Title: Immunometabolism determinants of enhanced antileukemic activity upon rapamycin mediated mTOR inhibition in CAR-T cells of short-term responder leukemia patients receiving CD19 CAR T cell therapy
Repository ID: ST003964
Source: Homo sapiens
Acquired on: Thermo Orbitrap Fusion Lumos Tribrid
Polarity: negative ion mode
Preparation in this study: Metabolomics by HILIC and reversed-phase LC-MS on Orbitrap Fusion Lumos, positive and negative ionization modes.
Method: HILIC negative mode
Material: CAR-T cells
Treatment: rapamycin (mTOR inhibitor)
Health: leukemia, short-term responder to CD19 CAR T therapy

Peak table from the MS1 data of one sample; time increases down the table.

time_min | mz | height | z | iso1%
8.77 | 140.9759 | 3.4e5 | - | -
8.77 | 142.9729 | 3.4e5 | - | -
8.77 | 195.9762 | 2.2e5 | - | -
8.77 | 74.9402 | 1.7e5 | - | -
8.77 | 121.0777 | 6.1e4 | - | -
8.77 | 138.8601 | 5.3e4 | - | -
8.77 | 122.0840 | 5.1e4 | - | -
8.78 | 89.9697 | 3.1e5 | - | -
8.78 | 127.9435 | 4.8e4 | - | -
8.79 | 125.9464 | 1.4e5 | - | -
8.79 | 144.9700 | 1.1e5 | - | -
8.79 | 94.9906 | 9.3e4 | - | -
8.79 | 108.9199 | 8.9e4 | - | -
8.79 | 91.9668 | 5.5e4 | - | -
8.80 | 136.8628 | 5.5e5 | - | -
8.80 | 139.8970 | 2.6e5 | - | -
8.80 | 138.8601 | 6.9e4 | - | -
8.81 | 77.0546 | 8.6e4 | - | -
8.81 | 112.9992 | 5.2e4 | - | -
8.81 | 128.0354 | 5.0e4 | - | -
8.82 | 122.0841 | 6.8e4 | - | -
8.83 | 139.8970 | 4.2e5 | - | -
8.83 | 141.8947 | 2.7e5 | - | -
8.83 | 117.0194 | 2.3e5 | 1 | 5
8.83 | 88.0041 | 1.8e5 | - | -
8.83 | 143.8922 | 6.1e4 | - | -
8.84 | 114.9203 | 4.7e5 | - | -
8.84 | 121.0296 | 1.6e5 | - | -
8.85 | 94.9654 | 8.9e4 | - | -
8.85 | 170.0823 | 4.6e4 | - | -
8.86 | 194.9059 | 4.0e5 | - | -
8.86 | 159.9392 | 1.9e5 | 1 | 8
8.86 | 210.9308 | 1.7e5 | - | -
8.86 | 208.9346 | 1.7e5 | - | -
8.86 | 213.8798 | 1.1e5 | - | -
8.86 | 212.9270 | 5.9e4 | - | -
8.86 | 195.9058 | 5.0e4 | - | -
8.86 | 218.9653 | 4.5e4 | - | -
8.86 | 118.9268 | 4.4e4 | - | -
8.86 | 162.8391 | 6.3e5 | - | -
8.86 | 164.8362 | 1.7e5 | - | -
8.86 | 116.0040 | 6.3e4 | - | -
8.86 | 196.9019 | 4.5e4 | - | -
8.87 | 259.8161 | 5.6e5 | - | -
8.87 | 219.8455 | 1.6e5 | - | -
8.87 | 221.8425 | 1.1e5 | - | -
8.87 | 258.8190 | 1.1e5 | - | -
8.87 | 256.8221 | 1.0e5 | - | -
8.87 | 253.8269 | 8.9e4 | - | -
8.87 | 261.8130 | 7.4e4 | - | -
8.87 | 109.0408 | 6.1e4 | - | -
8.88 | 116.0100 | 1.2e5 | - | -
8.88 | 297.8692 | 1.1e5 | - | -
8.88 | 78.9591 | 1.0e5 | - | -
8.89 | 123.9021 | 3.5e5 | - | -
8.89 | 96.9697 | 2.4e5 | - | -
8.89 | 116.9178 | 1.2e5 | - | -
8.91 | 319.0559 | 1.5e5 | - | -
8.91 | 132.9934 | 7.3e4 | - | -
8.91 | 321.0530 | 7.2e4 | - | -
8.91 | 157.9157 | 5.8e4 | - | -
8.91 | 415.0830 | 5.5e4 | - | -
8.91 | 223.7983 | 5.2e4 | - | -
8.92 | 144.0666 | 7.5e4 | - | -
8.92 | 219.8554 | 6.1e4 | - | -
8.92 | 251.0959 | 4.9e4 | - | -
8.93 | 101.0245 | 1.5e5 | - | -
8.93 | 411.0888 | 4.9e4 | - | -
8.94 | 187.0977 | 1.2e5 | - | -
8.94 | 317.0589 | 1.1e5 | - | -
8.94 | 213.0171 | 8.9e4 | - | -
8.94 | 413.0859 | 7.8e4 | - | -
8.94 | 224.0323 | 4.6e4 | - | -
8.95 | 146.8668 | 3.1e5 | - | -
8.95 | 166.8356 | 1.1e5 | - | -
8.95 | 216.9812 | 8.4e4 | - | -
8.96 | 144.8697 | 3.1e5 | - | -
8.96 | 239.9055 | 2.2e5 | - | -
8.96 | 160.9356 | 1.9e5 | - | -
8.96 | 241.9026 | 1.4e5 | - | -
8.96 | 152.0024 | 9.3e4 | - | -
8.96 | 148.8638 | 9.1e4 | - | -
8.96 | 224.0245 | 7.8e4 | - | -
8.96 | 226.0215 | 7.0e4 | - | -
8.96 | 238.9129 | 7.0e4 | - | -
8.96 | 198.0175 | 6.6e4 | - | -
8.96 | 118.9269 | 6.6e4 | - | -
8.96 | 129.9945 | 6.0e4 | - | -
8.96 | 217.8581 | 5.2e4 | - | -
8.96 | 168.8323 | 4.7e4 | - | -
8.96 | 215.8609 | 4.7e4 | - | -
8.96 | 509.1129 | 4.7e4 | - | -
8.97 | 172.8425 | 2.5e5 | - | -
8.97 | 174.8396 | 2.5e5 | - | -
8.97 | 117.9287 | 2.4e5 | - | -
8.97 | 154.8688 | 1.8e5 | - | -
8.97 | 156.8659 | 1.2e5 | - | -
8.97 | 122.9758 | 1.1e5 | - | -
8.97 | 151.8742 | 8.8e4 | - | -
8.97 | 176.8367 | 7.7e4 | - | -
8.98 | 164.8393 | 2.1e5 | - | -
8.98 | 157.8629 | 1.8e5 | - | -
8.98 | 193.8156 | 1.7e5 | - | -
8.98 | 179.8407 | 9.2e4 | - | -
8.98 | 181.8376 | 8.8e4 | - | -
8.99 | 162.8425 | 2.0e5 | - | -
8.99 | 209.9490 | 1.3e5 | - | -
8.99 | 172.8306 | 1.3e5 | - | -
8.99 | 182.9301 | 1.2e5 | 1 | 16
8.99 | 138.8901 | 1.1e5 | - | -
8.99 | 196.8114 | 6.9e4 | - | -
8.99 | 174.8286 | 4.9e4 | - | -
9.00 | 201.8021 | 4.0e5 | - | -
9.00 | 134.8998 | 1.2e5 | - | -
9.00 | 137.8736 | 5.7e4 | - | -
9.00 | 139.8707 | 4.8e4 | - | -
9.01 | 134.8987 | 1.1e5 | - | -
9.02 | 99.9258 | 3.1e5 | - | -
9.02 | 125.8732 | 6.0e4 | - | -
9.03 | 215.8862 | 1.5e5 | - | -
9.03 | 249.0551 | 8.1e4 | - | -
9.03 | 125.0011 | 5.7e4 | - | -
9.03 | 198.9543 | 4.7e4 | - | -
9.03 | 276.9780 | 4.3e4 | - | -
9.03 | 186.0456 | 4.7e5 | - | -
9.03 | 213.8893 | 2.4e5 | - | -
9.03 | 115.0208 | 1.6e5 | - | -
9.03 | 265.0500 | 1.2e5 | - | -
9.03 | 221.0123 | 8.0e4 | - | -
9.03 | 273.0204 | 7.4e4 | - | -
9.03 | 213.0044 | 7.1e4 | - | -
9.03 | 194.9938 | 5.7e4 | - | -
9.03 | 173.9626 | 5.6e4 | - | -
9.04 | 87.0088 | 4.0e5 | - | -
9.04 | 135.0270 | 9.7e4 | - | -
9.04 | 155.9521 | 8.9e4 | - | -
9.04 | 241.9737 | 6.5e4 | - | -
9.04 | 507.1157 | 5.4e4 | - | -
9.05 | 137.8918 | 4.0e5 | - | -
9.05 | 257.9837 | 6.8e4 | - | -
9.06 | 243.0623 | 1.2e5 | - | -
9.07 | 134.9005 | 9.9e4 | - | -
9.07 | 206.1016 | 5.8e4 | - | -
9.08 | 97.9651 | 7.9e4 | - | -
9.09 | 110.8991 | 1.1e5 | - | -
9.10 | 112.9226 | 4.9e5 | - | -
9.10 | 134.9009 | 9.4e4 | - | -
9.12 | 108.9020 | 1.7e5 | - | -
9.12 | 223.0393 | 1.1e5 | - | -
9.12 | 151.8742 | 6.1e4 | - | -
9.12 | 181.8377 | 4.7e4 | - | -
9.13 | 85.0044 | 5.3e5 | - | -
9.13 | 265.9470 | 1.7e5 | 1 | 11
9.13 | 172.8425 | 1.2e5 | - | -
9.13 | 251.0595 | 7.3e4 | - | -
9.13 | 134.8896 | 6.0e4 | - | -
9.13 | 116.9342 | 5.2e4 | - | -
9.13 | 256.0594 | 4.6e4 | - | -
9.14 | 174.8396 | 1.2e5 | - | -
9.14 | 261.8129 | 7.9e4 | - | -
9.16 | 87.0201 | 6.9e4 | - | -
9.16 | 252.0451 | 5.3e4 | - | -
9.17 | 259.8160 | 5.7e5 | - | -
9.17 | 261.8924 | 2.6e5 | - | -
9.17 | 256.8221 | 1.1e5 | - | -
9.17 | 299.8662 | 1.0e5 | - | -
9.17 | 258.8189 | 9.8e4 | - | -
9.17 | 250.0480 | 8.1e4 | - | -
9.17 | 215.8767 | 5.0e4 | - | -
9.17 | 282.9847 | 5.0e4 | - | -
9.18 | 263.8894 | 1.9e5 | - | -
9.18 | 219.8454 | 1.4e5 | - | -
9.18 | 213.8799 | 1.2e5 | - | -
9.18 | 297.8692 | 9.6e4 | - | -
9.18 | 221.8424 | 9.2e4 | - | -
9.18 | 253.8269 | 9.0e4 | - | -
9.19 | 100.9337 | 2.4e5 | - | -
9.19 | 115.9208 | 1.1e5 | - | -
9.19 | 144.9235 | 9.9e4 | - | -
9.19 | 283.0298 | 6.1e4 | - | -
9.19 | 177.9032 | 5.0e4 | - | -
9.19 | 196.0728 | 4.6e4 | - | -
9.20 | 132.9235 | 5.2e4 | - | -
9.21 | 98.9069 | 1.7e5 | - | -
9.21 | 71.0138 | 6.9e4 | - | -
9.21 | 134.9009 | 5.2e4 | - | -
9.21 | 105.0194 | 4.8e4 | - | -
9.22 | 179.0562 | 1.7e5 | - | -
9.22 | 242.0518 | 1.5e5 | - | -
9.22 | 113.0244 | 1.5e5 | - | -
9.22 | 143.0350 | 8.6e4 | - | -
9.22 | 217.0360 | 6.2e4 | - | -
9.23 | 131.0350 | 3.6e5 | 1 | 6
9.23 | 114.9363 | 1.4e5 | - | -
9.23 | 161.0456 | 6.6e4 | - | -
9.23 | 293.0491 | 6.2e4 | - | -
9.23 | 223.7983 | 5.7e4 | - | -
9.23 | 100.9051 | 5.5e4 | - | -
9.23 | 87.0452 | 4.6e4 | - | -
9.23 | 254.0802 | 2.3e5 | 1 | 9
